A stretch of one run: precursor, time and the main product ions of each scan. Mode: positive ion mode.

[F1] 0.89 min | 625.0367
#m/z	Height
623.032	23
622.029	100
558.020	4
540.007	13
477.990	5

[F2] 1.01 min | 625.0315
#m/z	Height
623.033	21
622.029	100
540.007	11
477.991	4

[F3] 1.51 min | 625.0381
#m/z	Height
623.033	22
622.029	100
540.007	13
477.990	5

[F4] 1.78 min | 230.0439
#m/z	Height
230.043	100
217.097	25
208.060	95
194.119	29
159.969	64
143.996	34
141.958	44
140.069	32
132.004	37
125.986	38

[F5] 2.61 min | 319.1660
#m/z	Height
319.166	100
220.115	9
219.114	72
120.064	5
119.059	10
101.059	4

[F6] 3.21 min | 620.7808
#m/z	Height
558.018	28
541.007	10
540.005	100
477.988	32
475.993	18
455.988	19
415.972	10
413.976	12
393.971	21
331.953	11

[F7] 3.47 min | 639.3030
#m/z	Height
619.275	35
479.208	19
478.200	26
453.226	25
452.220	100
339.137	23
337.119	28
311.139	60
307.168	16
140.071	17

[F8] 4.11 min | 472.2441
#m/z	Height
347.165	15
303.171	8
181.106	10
180.102	100
168.065	10
159.115	5
124.077	9

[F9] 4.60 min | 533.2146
#m/z	Height
533.208	11
447.239	5
435.250	9
417.238	14
413.266	9
161.132	5
145.101	5
142.939	100

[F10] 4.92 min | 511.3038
#m/z	Height
511.304	100
468.276	3

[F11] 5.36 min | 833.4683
#m/z	Height
833.466	100

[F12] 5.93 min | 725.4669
#m/z	Height
725.467	100
725.368	5

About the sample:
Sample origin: Mus musculus
MS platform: maXis
Genotype: TH-Cre
Latitude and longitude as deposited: 34.15 N, 118.14 W
Extract: 50% methanol
Treatment: DREADD stimulation
Method: C18 UHPLC maXis positive
Time: post-injection day 1
Material: fecal pellet
Study: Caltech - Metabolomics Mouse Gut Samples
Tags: mouse, fecal, cecum
